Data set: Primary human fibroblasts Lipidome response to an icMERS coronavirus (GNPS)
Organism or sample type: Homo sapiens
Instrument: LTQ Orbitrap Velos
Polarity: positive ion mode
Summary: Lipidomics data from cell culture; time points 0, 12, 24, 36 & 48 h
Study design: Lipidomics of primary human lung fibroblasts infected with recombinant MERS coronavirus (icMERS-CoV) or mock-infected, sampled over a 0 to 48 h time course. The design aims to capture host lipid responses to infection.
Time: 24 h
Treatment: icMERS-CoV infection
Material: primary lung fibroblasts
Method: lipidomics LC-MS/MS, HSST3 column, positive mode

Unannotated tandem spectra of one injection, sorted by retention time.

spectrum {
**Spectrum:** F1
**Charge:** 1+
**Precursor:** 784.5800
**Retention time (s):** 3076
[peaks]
184.0536 = 100.0
185.0211 = 20.1
186.0347 = 5.7
207.9826 = 19.7
262.0575 = 2.5
577.6211 = 17.2
599.6226 = 7.8
686.6278 = 14.2
697.5851 = 19.1
724.4658 = 3.8
725.6300 = 4.6
726.6227 = 1.4
766.6826 = 1.2
}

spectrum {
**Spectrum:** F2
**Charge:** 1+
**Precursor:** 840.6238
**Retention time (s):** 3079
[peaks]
184.0428 = 7.5
233.1886 = 2.7
577.6548 = 3.8
585.6469 = 2.6
608.7258 = 1.8
627.5935 = 5.9
653.6771 = 9.0
654.6906 = 15.2
655.6602 = 100.0
657.6590 = 5.0
699.7153 = 2.8
704.5944 = 2.7
742.7483 = 2.1
753.6779 = 2.7
781.6088 = 17.2
782.6591 = 6.0
793.7773 = 1.6
796.8146 = 1.6
808.6798 = 1.9
822.1525 = 1.8
822.8284 = 9.9
823.7527 = 2.0
}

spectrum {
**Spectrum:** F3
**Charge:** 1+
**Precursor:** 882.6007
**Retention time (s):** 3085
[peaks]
183.9954 = 100.0
277.1013 = 2.6
552.4546 = 4.2
570.4899 = 6.5
603.6912 = 1.7
605.7349 = 3.3
606.6768 = 4.1
616.5923 = 3.4
622.6691 = 1.3
625.4913 = 1.2
626.6270 = 2.2
627.6490 = 13.4
699.4948 = 1.4
746.7812 = 1.7
784.8655 = 2.2
794.6090 = 2.0
795.5643 = 26.6
822.8610 = 1.3
836.7134 = 1.3
838.7069 = 4.1
850.7046 = 3.1
864.7296 = 10.2
}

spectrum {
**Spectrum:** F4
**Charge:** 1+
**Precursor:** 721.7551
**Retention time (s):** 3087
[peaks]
125.0002 = 2.3
184.0735 = 100.0
185.0772 = 21.8
186.0779 = 13.9
187.0816 = 1.9
198.0882 = 1.1
385.2746 = 1.7
386.2766 = 3.1
}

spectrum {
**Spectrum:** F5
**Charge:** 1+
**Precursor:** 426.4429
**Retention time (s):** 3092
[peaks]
272.2200 = 1.6
307.2653 = 1.1
309.3631 = 1.6
326.3681 = 1.4
352.3108 = 1.2
367.3116 = 1.3
369.2198 = 1.2
370.3999 = 5.6
398.6655 = 3.1
408.4920 = 100.0
409.3903 = 17.5
}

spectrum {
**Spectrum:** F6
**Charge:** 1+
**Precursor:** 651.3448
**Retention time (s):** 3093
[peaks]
137.0678 = 1.0
179.1951 = 1.2
277.2747 = 8.4
294.3350 = 1.5
295.3008 = 71.2
295.9290 = 2.5
322.0343 = 35.6
341.3221 = 2.7
577.6772 = 1.2
591.6590 = 2.9
593.5831 = 1.5
594.4797 = 3.2
595.4318 = 4.8
632.0419 = 2.0
632.9180 = 9.1
634.2689 = 100.0
634.9626 = 2.5
}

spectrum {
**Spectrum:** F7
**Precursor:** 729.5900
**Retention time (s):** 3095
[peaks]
184.0050 = 95.5
340.0996 = 1.2
376.4300 = 6.5
442.1968 = 1.1
523.6385 = 1.7
524.6204 = 1.5
545.5296 = 10.0
546.5502 = 9.9
669.5369 = 100.0
670.5327 = 74.9
671.6072 = 3.2
710.8588 = 1.9
711.6500 = 16.7
712.5657 = 1.0
}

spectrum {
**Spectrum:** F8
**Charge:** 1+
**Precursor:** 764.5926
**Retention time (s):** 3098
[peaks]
91.0544 = 2.0
93.0700 = 2.1
95.0857 = 3.7
105.0697 = 1.3
107.0857 = 1.7
109.1015 = 1.9
117.0697 = 1.6
119.0857 = 2.4
121.1012 = 2.4
123.1171 = 1.4
124.9999 = 3.1
131.0857 = 1.5
133.1013 = 1.3
135.1173 = 1.4
184.0735 = 100.0
185.0771 = 12.0
337.2742 = 2.7
338.2770 = 3.4
339.2898 = 5.6
340.2933 = 5.1
624.5074 = 16.9
667.4630 = 1.3
}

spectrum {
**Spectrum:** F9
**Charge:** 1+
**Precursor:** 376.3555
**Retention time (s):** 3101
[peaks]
95.0855 = 1.2
96.0820 = 0.7
106.9018 = 0.7
109.1012 = 0.9
118.8654 = 0.7
123.1169 = 0.8
131.0646 = 0.6
347.7881 = 0.5
358.3518 = 1.4
376.3557 = 100.0
}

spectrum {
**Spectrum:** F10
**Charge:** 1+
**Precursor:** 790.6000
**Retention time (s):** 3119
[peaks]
184.1133 = 5.3
591.5739 = 1.2
603.6506 = 6.5
604.7133 = 11.1
605.6234 = 100.0
606.3597 = 3.5
649.6160 = 75.1
650.5450 = 1.7
692.6102 = 1.2
730.8148 = 1.0
731.6187 = 2.3
732.6644 = 7.3
772.8981 = 2.7
773.7450 = 1.2
}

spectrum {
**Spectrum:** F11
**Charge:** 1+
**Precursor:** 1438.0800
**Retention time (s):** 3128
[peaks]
704.6744 = 1.2
705.6873 = 12.9
706.6287 = 83.5
707.5640 = 1.9
720.6548 = 10.9
732.6269 = 100.0
733.6494 = 10.0
734.8032 = 1.1
746.6613 = 15.2
747.7315 = 1.3
791.6974 = 1.2
817.8802 = 1.1
889.6632 = 4.2
915.6710 = 19.9
916.6917 = 8.6
917.6843 = 2.2
1379.2833 = 4.5
}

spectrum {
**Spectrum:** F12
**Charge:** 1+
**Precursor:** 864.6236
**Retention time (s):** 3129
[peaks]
504.5644 = 1.2
522.6624 = 4.8
540.5933 = 49.5
541.5293 = 1.0
597.5701 = 1.5
598.6908 = 7.8
609.6395 = 5.8
679.6663 = 21.7
702.5054 = 7.5
723.7599 = 3.4
732.6616 = 20.7
733.7581 = 100.0
734.7781 = 1.8
777.6665 = 1.0
779.4973 = 1.9
805.7231 = 2.4
806.6963 = 5.0
829.8428 = 1.2
832.7798 = 7.9
846.8047 = 6.6
847.7687 = 3.3
}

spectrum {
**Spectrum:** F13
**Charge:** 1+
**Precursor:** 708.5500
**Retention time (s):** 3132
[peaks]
125.0000 = 2.3
184.0734 = 100.0
185.0771 = 24.5
186.0777 = 10.4
368.3517 = 1.3
}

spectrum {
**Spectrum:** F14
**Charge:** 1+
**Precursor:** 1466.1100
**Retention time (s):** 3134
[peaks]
732.6908 = 85.4
733.6443 = 100.0
734.6127 = 28.9
746.6566 = 11.0
747.6667 = 14.5
748.6743 = 4.2
818.8069 = 1.4
915.8162 = 4.7
916.7550 = 5.9
917.7092 = 2.2
1406.2511 = 4.5
1407.2935 = 2.9
}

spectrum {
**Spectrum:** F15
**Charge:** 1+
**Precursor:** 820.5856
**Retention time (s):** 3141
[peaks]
184.0578 = 100.0
184.8056 = 4.0
508.5242 = 1.5
552.4688 = 1.5
617.5438 = 1.3
627.7251 = 2.2
628.6246 = 12.3
635.6595 = 1.6
637.6787 = 3.2
733.6901 = 2.3
760.9459 = 2.5
761.5868 = 36.2
762.6600 = 1.4
802.7506 = 4.3
803.6863 = 2.2
}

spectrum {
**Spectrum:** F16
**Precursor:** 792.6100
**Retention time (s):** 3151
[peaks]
124.9996 = 1.3
146.9819 = 14.4
184.0733 = 100.0
185.0768 = 3.0
186.0774 = 1.4
587.5032 = 6.2
609.4848 = 19.9
651.5245 = 2.3
733.4781 = 8.8
}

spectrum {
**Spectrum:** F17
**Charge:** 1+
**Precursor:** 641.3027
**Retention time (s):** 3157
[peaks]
249.3062 = 2.9
267.2726 = 51.5
340.0312 = 23.9
621.8732 = 1.4
622.8455 = 4.4
624.2347 = 100.0
}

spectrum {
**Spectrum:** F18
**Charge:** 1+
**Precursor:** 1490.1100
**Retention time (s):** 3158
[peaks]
731.7161 = 1.1
732.6722 = 86.5
733.6434 = 6.0
746.7939 = 14.2
755.6440 = 1.5
756.7197 = 4.0
757.7853 = 6.5
758.7026 = 100.0
759.6632 = 2.0
772.7023 = 15.1
783.6990 = 1.4
843.7698 = 1.2
915.7745 = 4.6
941.7720 = 5.2
1431.3138 = 5.7
}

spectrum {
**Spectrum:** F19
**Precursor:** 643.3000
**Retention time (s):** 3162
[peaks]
249.2681 = 1.3
267.3140 = 26.0
268.3345 = 10.4
340.0948 = 5.3
341.1003 = 2.8
342.0613 = 11.1
624.3769 = 3.4
626.2360 = 100.0
626.8967 = 1.6
}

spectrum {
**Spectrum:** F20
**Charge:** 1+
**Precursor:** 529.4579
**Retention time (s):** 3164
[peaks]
189.1917 = 8.2
211.2036 = 5.5
220.1590 = 11.1
221.2014 = 7.2
245.2047 = 5.3
283.3483 = 26.1
301.2085 = 8.2
312.3868 = 4.3
356.4418 = 27.9
386.4402 = 4.4
413.4189 = 13.9
455.3134 = 5.2
471.5044 = 9.7
473.4855 = 33.7
482.8135 = 6.0
487.6948 = 5.8
494.5659 = 5.0
499.5280 = 4.3
501.5271 = 6.1
510.7669 = 29.9
511.5809 = 100.0
512.6031 = 23.0
}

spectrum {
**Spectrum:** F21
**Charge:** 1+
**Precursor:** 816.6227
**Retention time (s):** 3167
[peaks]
184.0475 = 17.1
185.1353 = 1.4
603.5848 = 4.5
629.6059 = 14.4
630.6279 = 17.5
631.6527 = 100.0
632.6021 = 1.5
633.6547 = 9.4
673.8170 = 2.2
675.6102 = 45.3
697.7214 = 1.3
718.8097 = 3.8
731.5079 = 1.6
756.8910 = 5.8
757.5963 = 49.7
758.6920 = 3.5
768.0032 = 1.1
773.6869 = 2.6
780.8374 = 1.4
784.8768 = 1.6
798.9092 = 9.9
799.7394 = 7.5
}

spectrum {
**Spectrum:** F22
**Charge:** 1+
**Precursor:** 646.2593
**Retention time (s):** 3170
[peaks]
267.2709 = 8.5
268.2174 = 6.9
269.2620 = 8.3
311.2380 = 8.0
342.1023 = 7.3
517.6257 = 8.2
528.9116 = 7.0
545.6710 = 7.5
583.6527 = 7.1
587.7184 = 10.1
588.8520 = 18.0
589.7114 = 12.2
590.5764 = 11.1
593.0636 = 8.3
599.5330 = 10.8
603.6263 = 15.5
609.6995 = 9.4
610.6081 = 9.3
614.6206 = 8.4
627.6505 = 98.7
628.6045 = 100.0
629.5775 = 81.9
}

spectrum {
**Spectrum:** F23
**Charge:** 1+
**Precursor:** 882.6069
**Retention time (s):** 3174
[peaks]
184.0520 = 24.8
184.8932 = 2.7
256.2188 = 3.9
311.3568 = 3.7
476.5016 = 2.4
504.5587 = 2.9
528.6285 = 1.8
616.6105 = 1.9
625.6014 = 12.9
626.6314 = 29.4
627.6539 = 100.0
697.8229 = 1.7
781.8368 = 2.4
795.6670 = 3.8
797.8683 = 2.5
812.7654 = 2.2
822.7283 = 12.5
823.7545 = 4.9
824.7926 = 5.1
850.9675 = 3.1
864.8203 = 12.9
865.8057 = 2.2
}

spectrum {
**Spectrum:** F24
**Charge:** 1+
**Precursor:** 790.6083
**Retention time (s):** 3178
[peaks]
184.0925 = 24.8
227.2340 = 3.2
524.4660 = 2.0
591.5481 = 1.8
603.7396 = 5.7
604.6887 = 7.8
605.7535 = 100.0
606.7639 = 2.4
610.7450 = 2.0
628.8335 = 1.2
649.6572 = 81.9
650.6581 = 1.2
692.7605 = 1.9
730.8268 = 1.1
731.7117 = 3.9
732.6702 = 60.4
733.6823 = 1.2
772.8369 = 4.4
773.8206 = 2.5
}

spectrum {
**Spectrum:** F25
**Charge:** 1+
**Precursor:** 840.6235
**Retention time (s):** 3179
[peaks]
184.1055 = 2.4
227.2568 = 1.1
309.3525 = 3.0
504.4230 = 1.4
575.5085 = 1.0
627.7849 = 2.6
653.6561 = 6.5
654.6891 = 11.9
655.6628 = 100.0
656.6036 = 2.2
657.5610 = 2.5
678.4851 = 1.1
699.6595 = 37.3
754.9955 = 1.5
755.7537 = 5.6
780.7672 = 3.8
781.6490 = 4.1
782.8286 = 5.7
804.7214 = 1.1
808.7573 = 1.2
822.6725 = 6.7
823.7054 = 1.3
}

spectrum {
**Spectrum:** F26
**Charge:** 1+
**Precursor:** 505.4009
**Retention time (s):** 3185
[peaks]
123.0659 = 4.2
137.1364 = 3.1
221.0675 = 3.3
253.1820 = 2.9
281.0976 = 2.9
283.1325 = 8.0
349.2821 = 2.8
377.3978 = 2.9
393.3654 = 3.6
417.2296 = 5.7
429.3920 = 5.0
447.4376 = 12.0
449.2594 = 28.2
450.4055 = 2.7
459.5345 = 7.0
470.4081 = 3.4
473.5639 = 6.3
475.5234 = 7.2
487.5221 = 100.0
488.7084 = 12.1
496.8111 = 6.5
497.4912 = 3.1
}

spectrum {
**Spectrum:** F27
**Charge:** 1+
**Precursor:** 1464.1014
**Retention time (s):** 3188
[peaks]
706.6903 = 8.1
707.6990 = 3.8
720.6711 = 1.2
732.6775 = 100.0
733.6772 = 48.4
746.6999 = 14.3
747.7135 = 8.3
758.6772 = 7.8
759.7273 = 5.9
772.7279 = 1.1
817.7214 = 1.2
915.7789 = 7.2
916.7853 = 3.5
942.8049 = 1.8
1405.2919 = 2.3
1406.2339 = 2.9
}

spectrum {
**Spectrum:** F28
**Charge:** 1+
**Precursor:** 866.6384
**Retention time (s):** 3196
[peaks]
93.0984 = 2.6
93.8937 = 2.8
97.0825 = 2.8
106.9028 = 3.8
108.0855 = 2.8
118.8389 = 2.5
139.9042 = 3.4
146.9821 = 10.7
153.8302 = 2.6
184.0734 = 100.0
220.2405 = 2.8
233.0689 = 5.5
267.0771 = 2.7
328.9206 = 2.9
553.5965 = 3.2
597.4611 = 4.7
598.4854 = 10.1
683.3990 = 18.6
722.4853 = 6.4
781.5485 = 5.7
}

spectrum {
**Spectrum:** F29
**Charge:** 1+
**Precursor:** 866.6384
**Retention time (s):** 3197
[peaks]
184.1173 = 8.0
233.0951 = 7.0
483.4218 = 12.5
506.4034 = 8.2
557.5537 = 7.1
600.7397 = 9.1
610.5508 = 13.0
611.6761 = 16.6
680.6301 = 13.3
681.7643 = 100.0
683.6345 = 12.9
725.7250 = 21.9
734.6525 = 16.2
735.7292 = 31.9
743.7476 = 7.3
781.6431 = 86.5
807.6382 = 14.2
808.8046 = 50.0
831.7435 = 10.8
834.8716 = 11.6
848.9222 = 35.6
849.8027 = 16.0
}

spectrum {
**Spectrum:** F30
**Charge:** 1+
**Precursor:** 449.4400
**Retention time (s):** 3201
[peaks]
141.0852 = 9.4
183.1507 = 9.7
197.1321 = 9.9
211.1650 = 13.1
225.1810 = 18.5
235.1820 = 8.4
239.2067 = 20.3
253.2218 = 20.2
267.2124 = 28.3
281.2439 = 27.2
290.1689 = 9.0
291.2276 = 14.7
295.2910 = 24.2
309.2934 = 32.2
323.3190 = 32.6
337.3087 = 23.4
351.3511 = 22.3
365.3558 = 34.7
379.3918 = 16.8
403.4889 = 17.9
413.4709 = 8.7
431.4881 = 100.0
}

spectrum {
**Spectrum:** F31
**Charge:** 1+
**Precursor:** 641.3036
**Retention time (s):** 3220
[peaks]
249.2748 = 2.6
267.2225 = 50.3
309.2945 = 10.8
339.9897 = 17.4
355.4353 = 1.1
363.2155 = 1.2
419.3117 = 1.7
420.2445 = 3.1
421.2783 = 1.6
476.4354 = 2.3
477.4080 = 2.2
528.3400 = 4.7
529.4330 = 4.1
538.7798 = 1.2
583.4643 = 6.8
584.4150 = 38.9
585.3958 = 51.2
586.3172 = 1.5
594.6769 = 3.8
622.6509 = 9.2
624.1815 = 100.0
624.9105 = 2.1
}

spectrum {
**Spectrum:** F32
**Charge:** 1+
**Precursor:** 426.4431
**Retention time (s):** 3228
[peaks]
110.1268 = 4.0
155.1127 = 3.5
189.1881 = 4.5
215.0491 = 3.6
259.2390 = 19.2
270.3227 = 3.9
296.3688 = 3.0
305.2780 = 3.1
342.4086 = 3.4
352.3995 = 6.4
354.4159 = 11.1
363.9308 = 3.2
366.1745 = 8.2
367.3103 = 4.0
369.0786 = 4.8
380.4524 = 10.2
384.3864 = 8.8
390.4642 = 3.2
391.2309 = 4.2
397.4439 = 4.3
408.3579 = 60.0
409.4291 = 100.0
}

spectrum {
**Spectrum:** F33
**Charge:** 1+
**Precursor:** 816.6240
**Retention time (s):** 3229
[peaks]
184.0783 = 8.0
478.4312 = 1.4
552.5430 = 1.3
561.7002 = 1.1
628.6353 = 1.1
629.6897 = 9.9
630.6720 = 12.7
631.6704 = 100.0
632.5080 = 1.9
633.5314 = 1.7
675.6261 = 83.8
676.3627 = 1.3
688.9139 = 4.1
718.7795 = 3.5
756.9617 = 2.5
757.6506 = 10.1
758.7454 = 4.2
772.7080 = 1.5
773.7095 = 1.8
797.5944 = 2.2
798.7874 = 10.5
799.7258 = 6.9
}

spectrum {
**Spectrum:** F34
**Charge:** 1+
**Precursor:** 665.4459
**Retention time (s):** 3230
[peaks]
184.0938 = 31.8
227.1960 = 4.9
309.3259 = 39.4
310.3732 = 10.7
371.0626 = 17.4
403.3038 = 6.0
459.3130 = 6.2
524.5840 = 9.2
553.4958 = 8.2
581.5047 = 6.7
591.6734 = 9.1
605.5879 = 17.1
606.9860 = 12.3
607.7599 = 31.1
608.5282 = 44.8
609.5020 = 100.0
610.4753 = 6.0
629.7638 = 20.5
630.7240 = 31.5
646.8235 = 17.9
647.6934 = 76.3
648.6058 = 29.3
}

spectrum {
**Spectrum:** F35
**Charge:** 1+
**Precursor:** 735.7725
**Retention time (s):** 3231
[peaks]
106.8933 = 1.8
143.1715 = 1.7
184.0732 = 79.7
185.0771 = 15.4
186.0779 = 19.3
187.0795 = 3.8
248.7334 = 1.8
264.9845 = 2.0
339.9155 = 2.0
368.3887 = 88.9
369.3920 = 100.0
371.0302 = 1.8
387.2899 = 4.0
405.8874 = 2.0
411.9508 = 2.1
427.5232 = 1.7
466.7520 = 1.7
474.7801 = 2.0
529.2115 = 1.9
606.3809 = 2.0
672.7537 = 1.7
702.0411 = 2.2
}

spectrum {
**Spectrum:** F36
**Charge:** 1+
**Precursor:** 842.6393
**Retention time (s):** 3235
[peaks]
184.1964 = 5.2
233.1477 = 2.4
475.5135 = 2.0
539.5227 = 1.4
557.6058 = 3.2
575.5139 = 2.0
655.6583 = 11.0
656.7533 = 11.1
657.7126 = 100.0
658.7327 = 3.4
659.6430 = 3.2
701.7601 = 10.2
744.7876 = 2.2
755.5121 = 2.5
766.8282 = 1.6
782.6066 = 1.8
783.6406 = 20.5
784.8014 = 6.2
787.8531 = 1.6
824.1924 = 1.7
824.9075 = 9.7
825.7806 = 2.9
}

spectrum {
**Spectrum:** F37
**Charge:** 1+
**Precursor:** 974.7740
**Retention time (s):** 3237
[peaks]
92.9467 = 1.4
97.1057 = 1.5
147.1446 = 1.8
177.7879 = 1.9
228.1840 = 1.6
330.2331 = 1.7
368.3891 = 10.9
383.1405 = 4.0
439.2038 = 35.2
460.3264 = 1.6
468.8819 = 1.8
495.2661 = 100.0
551.3282 = 50.1
607.3893 = 8.6
826.6102 = 1.7
834.7440 = 1.6
945.7089 = 1.5
}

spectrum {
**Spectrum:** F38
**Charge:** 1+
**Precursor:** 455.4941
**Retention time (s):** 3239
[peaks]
167.0047 = 3.4
187.1069 = 11.6
189.1304 = 2.9
191.2372 = 1.8
203.0745 = 7.0
218.2523 = 3.0
231.2456 = 2.6
245.1750 = 4.0
305.2764 = 1.5
368.3715 = 1.6
385.4489 = 4.8
394.4329 = 6.6
395.4575 = 100.0
396.4108 = 3.6
397.4206 = 7.6
399.4427 = 6.1
402.4690 = 2.9
419.4261 = 3.2
420.4497 = 29.4
427.3874 = 1.5
437.4106 = 25.3
438.5082 = 23.9
}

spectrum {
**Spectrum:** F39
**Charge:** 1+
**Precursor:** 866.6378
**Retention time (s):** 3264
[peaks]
95.0858 = 4.9
104.1084 = 4.5
108.9560 = 4.0
110.8668 = 3.6
146.9818 = 6.0
158.1173 = 14.7
159.1212 = 5.5
161.1170 = 3.2
184.0732 = 100.0
437.9872 = 3.3
478.3286 = 9.6
479.3353 = 13.5
480.3383 = 9.5
504.3434 = 6.4
505.3434 = 8.1
506.3537 = 8.0
584.5574 = 3.5
637.4998 = 3.0
681.5805 = 9.4
683.3997 = 5.4
779.4310 = 4.0
}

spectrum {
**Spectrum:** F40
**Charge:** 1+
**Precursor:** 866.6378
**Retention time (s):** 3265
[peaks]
478.4190 = 16.7
479.4685 = 15.9
480.5125 = 10.5
504.4909 = 9.5
505.4669 = 6.2
506.4850 = 12.4
609.7081 = 11.5
610.5858 = 28.9
611.6578 = 80.9
626.5173 = 6.3
681.6987 = 100.0
682.6770 = 5.0
683.5249 = 5.3
725.7037 = 5.0
779.6884 = 6.2
781.7814 = 14.3
806.6907 = 11.9
807.8323 = 6.5
808.6542 = 17.4
834.8074 = 11.4
848.8196 = 46.5
849.8395 = 12.7
}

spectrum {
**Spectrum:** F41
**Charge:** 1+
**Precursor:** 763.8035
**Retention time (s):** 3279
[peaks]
95.0854 = 1.8
106.9015 = 1.5
107.8554 = 1.2
120.9656 = 1.6
153.2003 = 1.4
164.0083 = 3.7
184.0733 = 100.0
185.0771 = 16.8
186.0771 = 7.4
191.8321 = 1.4
351.1559 = 1.3
359.6878 = 1.3
382.4043 = 99.2
388.2943 = 4.2
489.5372 = 1.7
578.5238 = 4.3
601.5174 = 3.0
623.5063 = 2.3
668.2554 = 1.7
683.1223 = 1.4
}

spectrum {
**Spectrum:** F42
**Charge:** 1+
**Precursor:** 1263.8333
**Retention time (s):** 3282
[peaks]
283.8492 = 10.3
410.1705 = 10.8
601.6388 = 18.9
625.9303 = 15.9
783.8339 = 12.6
794.0011 = 10.6
821.6930 = 10.2
844.0026 = 16.6
875.9628 = 14.5
906.6200 = 18.8
956.0421 = 26.3
956.9392 = 24.7
970.9219 = 56.1
971.9351 = 66.3
973.0134 = 100.0
1017.8197 = 17.6
1132.1410 = 14.0
1134.0641 = 10.3
1152.1232 = 13.9
1178.8510 = 9.5
1237.5236 = 12.1
1246.2599 = 39.1
}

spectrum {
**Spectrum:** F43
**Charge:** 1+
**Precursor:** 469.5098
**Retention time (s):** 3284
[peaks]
203.1597 = 4.2
213.2353 = 3.6
217.1558 = 7.1
223.9829 = 3.0
235.2073 = 2.5
302.0154 = 2.6
326.3746 = 3.4
329.3339 = 22.2
330.2739 = 4.2
369.3374 = 4.7
381.3978 = 5.7
387.4478 = 2.6
399.1180 = 2.7
409.4482 = 7.6
413.6717 = 5.2
423.6517 = 5.3
424.5170 = 3.5
433.4998 = 5.7
438.5217 = 2.7
451.4655 = 92.6
452.5101 = 100.0
461.0069 = 8.1
}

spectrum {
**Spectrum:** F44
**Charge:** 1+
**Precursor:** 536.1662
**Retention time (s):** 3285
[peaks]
147.0659 = 2.3
149.0452 = 51.8
167.0557 = 16.5
221.0847 = 11.7
223.0639 = 10.9
225.0434 = 3.9
239.0953 = 6.9
281.0516 = 60.5
283.0310 = 1.2
297.0831 = 1.5
299.0623 = 100.0
326.9661 = 4.7
341.0185 = 9.0
344.9771 = 22.7
355.0706 = 2.7
359.0293 = 17.5
399.0067 = 1.0
415.0373 = 49.9
503.1086 = 3.1
}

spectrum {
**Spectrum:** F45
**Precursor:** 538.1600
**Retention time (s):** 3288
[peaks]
149.0450 = 65.1
150.0438 = 7.2
151.0416 = 17.6
167.0555 = 18.6
221.0842 = 10.0
223.0646 = 10.8
239.0949 = 6.6
281.0513 = 44.3
282.0518 = 21.9
283.0485 = 50.3
299.0619 = 84.4
300.0626 = 37.7
301.0591 = 100.0
343.0154 = 10.3
344.9763 = 9.0
346.9745 = 17.6
359.0281 = 8.5
361.0262 = 20.7
415.0366 = 12.4
416.0369 = 13.7
417.0352 = 90.6
505.1063 = 17.5
}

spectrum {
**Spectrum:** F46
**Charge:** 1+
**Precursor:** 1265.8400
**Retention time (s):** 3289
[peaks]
310.2463 = 73.6
337.2475 = 37.9
632.7725 = 41.1
683.6470 = 28.8
749.3640 = 43.1
783.5734 = 47.6
825.1002 = 26.2
926.3805 = 38.3
973.8835 = 39.0
1010.1696 = 40.8
1077.9908 = 37.6
1125.2458 = 34.6
1133.9707 = 48.9
1139.8204 = 46.3
1166.0736 = 52.9
1174.9968 = 28.0
1192.4587 = 29.7
1234.3977 = 40.7
1241.6757 = 74.8
1248.0269 = 77.9
1249.0723 = 36.7
1250.8396 = 100.0
}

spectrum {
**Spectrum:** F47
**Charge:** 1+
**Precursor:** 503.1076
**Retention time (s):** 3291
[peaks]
147.0658 = 4.6
149.0450 = 100.0
167.0556 = 30.6
221.0843 = 17.6
225.0431 = 2.6
233.1170 = 1.7
239.0949 = 12.0
281.0514 = 46.5
283.0304 = 1.7
299.0620 = 85.5
324.9873 = 1.4
326.9659 = 10.4
341.0180 = 10.1
344.9767 = 52.2
359.0290 = 20.6
399.0065 = 2.1
415.0370 = 33.8
}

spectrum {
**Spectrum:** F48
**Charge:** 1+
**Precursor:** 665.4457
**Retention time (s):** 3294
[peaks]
184.1598 = 14.5
185.0486 = 5.6
477.4678 = 5.0
519.6125 = 3.8
524.7268 = 6.7
535.5994 = 3.9
552.4274 = 4.4
553.5302 = 9.2
589.6532 = 5.5
590.7761 = 5.5
605.7710 = 13.2
607.1363 = 11.0
607.8490 = 26.1
608.5490 = 15.4
609.5175 = 100.0
619.0905 = 13.9
629.7102 = 7.1
630.6435 = 32.5
646.9136 = 25.8
647.6935 = 69.5
648.7015 = 26.0
655.6170 = 4.4
}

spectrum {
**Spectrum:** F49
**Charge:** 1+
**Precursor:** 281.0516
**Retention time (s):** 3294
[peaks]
251.0036 = 0.7
265.0199 = 10.4
266.9991 = 2.7
281.0515 = 100.0
}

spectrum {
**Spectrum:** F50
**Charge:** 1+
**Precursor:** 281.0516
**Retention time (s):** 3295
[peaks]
153.0284 = 3.6
154.1277 = 4.5
168.2141 = 30.3
169.2181 = 7.2
180.1809 = 4.7
183.1304 = 7.4
191.1984 = 8.0
195.1713 = 5.3
205.1472 = 5.8
206.1361 = 15.7
207.1478 = 15.3
217.1798 = 4.5
221.2687 = 18.6
225.0757 = 6.1
235.2668 = 24.8
238.2388 = 7.2
239.1970 = 9.2
262.2501 = 16.3
263.2906 = 100.0
264.1615 = 10.7
265.1339 = 12.3
266.1672 = 3.3
}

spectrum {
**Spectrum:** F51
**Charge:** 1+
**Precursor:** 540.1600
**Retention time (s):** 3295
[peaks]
149.0450 = 55.4
150.0438 = 10.9
151.0417 = 35.3
167.0554 = 13.6
281.0507 = 13.4
282.0520 = 12.9
283.0483 = 51.4
284.0490 = 19.7
285.0459 = 21.1
299.0616 = 26.0
300.0621 = 24.4
301.0588 = 100.0
302.0595 = 31.9
303.0563 = 40.9
346.9740 = 17.3
348.9724 = 15.6
361.0252 = 11.5
363.0232 = 12.5
417.0352 = 20.0
418.0347 = 17.6
419.0332 = 55.0
522.5610 = 16.0
}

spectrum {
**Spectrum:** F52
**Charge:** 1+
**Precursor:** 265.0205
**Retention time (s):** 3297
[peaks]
87.0667 = 3.0
133.1336 = 53.9
133.9450 = 9.3
135.1283 = 8.7
147.1543 = 3.7
150.9286 = 6.6
153.1820 = 3.2
159.2092 = 6.5
165.2084 = 3.3
169.2144 = 7.4
179.2128 = 3.3
181.2122 = 6.3
205.2453 = 10.3
209.2058 = 24.5
219.2521 = 13.1
221.1714 = 8.1
230.2047 = 3.2
235.2737 = 2.9
237.2716 = 2.4
247.2965 = 100.0
250.1760 = 8.1
255.0382 = 4.5
}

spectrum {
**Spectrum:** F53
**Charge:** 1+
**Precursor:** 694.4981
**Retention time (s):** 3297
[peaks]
184.0337 = 100.0
184.9965 = 20.0
186.0091 = 5.3
482.6880 = 1.3
483.5398 = 1.7
553.5897 = 1.2
570.5795 = 45.2
571.3581 = 1.3
572.4111 = 1.2
582.5303 = 1.7
606.5784 = 1.5
607.4716 = 8.4
633.8202 = 1.3
634.5849 = 2.0
636.8425 = 5.1
637.5236 = 10.0
638.5511 = 12.3
659.0150 = 1.3
659.7613 = 2.3
675.8859 = 4.4
676.7403 = 8.9
677.7679 = 4.6
}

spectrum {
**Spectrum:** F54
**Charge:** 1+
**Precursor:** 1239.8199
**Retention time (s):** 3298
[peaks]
613.3632 = 52.5
633.6429 = 48.1
643.6350 = 57.0
769.0247 = 32.3
832.2046 = 54.6
937.7158 = 56.0
942.6674 = 68.7
949.1171 = 36.4
995.7572 = 32.4
998.4697 = 81.4
1012.1525 = 62.9
1013.7266 = 100.0
1106.7462 = 34.2
1120.1649 = 46.8
1123.3092 = 72.2
1163.9073 = 43.0
1166.0194 = 39.5
1196.1044 = 57.8
1205.8232 = 39.0
1209.8383 = 71.5
1217.0922 = 41.2
1221.9624 = 98.1
}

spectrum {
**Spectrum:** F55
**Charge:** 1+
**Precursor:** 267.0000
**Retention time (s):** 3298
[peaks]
95.0858 = 70.2
106.8992 = 58.8
123.0809 = 100.0
123.8634 = 51.6
143.8347 = 51.0
207.1841 = 53.7
224.9797 = 83.5
250.9656 = 66.1
260.9557 = 53.4
}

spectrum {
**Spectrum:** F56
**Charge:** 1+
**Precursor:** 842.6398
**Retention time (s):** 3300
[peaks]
95.0856 = 5.1
109.1006 = 3.8
146.9818 = 7.2
184.0735 = 100.0
207.0529 = 4.7
227.2004 = 21.3
228.2043 = 5.9
235.0856 = 8.3
239.1540 = 3.1
255.2325 = 14.7
283.2631 = 9.3
284.2629 = 3.8
301.2210 = 2.9
308.8323 = 2.9
311.9188 = 3.0
483.8041 = 2.6
657.5728 = 9.2
659.5048 = 7.3
664.6215 = 3.3
701.5515 = 6.7
}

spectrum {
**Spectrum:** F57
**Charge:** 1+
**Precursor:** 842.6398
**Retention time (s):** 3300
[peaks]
184.0872 = 2.2
227.1732 = 9.9
228.1841 = 2.4
255.2991 = 3.1
283.2932 = 5.8
575.6954 = 3.2
576.7096 = 10.8
587.6453 = 3.9
655.7228 = 10.0
656.7990 = 19.9
657.7075 = 100.0
659.5526 = 3.0
701.6682 = 80.4
702.3939 = 3.8
755.8348 = 2.3
761.7687 = 2.0
783.6385 = 29.0
784.7919 = 5.3
806.6550 = 2.1
810.8513 = 8.4
824.8873 = 12.6
825.8280 = 3.6
}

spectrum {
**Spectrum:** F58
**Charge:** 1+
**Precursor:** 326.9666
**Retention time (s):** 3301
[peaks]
98.9844 = 2.9
153.0699 = 2.9
215.0705 = 1.7
229.1013 = 1.7
233.0364 = 5.0
251.0468 = 2.8
311.9420 = 2.2
326.9652 = 100.0
}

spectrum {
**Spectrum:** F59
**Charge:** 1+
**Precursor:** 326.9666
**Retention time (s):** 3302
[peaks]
133.0673 = 7.3
175.0357 = 7.1
215.2127 = 4.4
219.2481 = 3.9
225.1900 = 6.5
227.1226 = 4.0
251.0066 = 100.0
252.0939 = 9.9
253.1711 = 4.7
268.3356 = 4.8
271.2539 = 5.0
273.3094 = 4.9
299.2664 = 5.3
308.2851 = 6.5
309.2414 = 34.6
}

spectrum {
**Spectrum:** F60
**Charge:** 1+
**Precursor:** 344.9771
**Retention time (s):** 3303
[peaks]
123.0935 = 15.5
141.1080 = 6.3
149.0974 = 9.4
192.0894 = 7.3
193.1965 = 5.5
213.2441 = 14.9
231.2361 = 14.7
257.1994 = 12.0
263.2015 = 7.1
267.0439 = 7.5
268.2252 = 10.2
271.2339 = 13.8
273.1776 = 13.9
285.0168 = 12.2
287.2826 = 10.3
289.2050 = 11.1
299.3096 = 12.5
309.3505 = 7.8
317.2765 = 27.4
327.3793 = 71.6
328.2780 = 100.0
329.1253 = 6.1
}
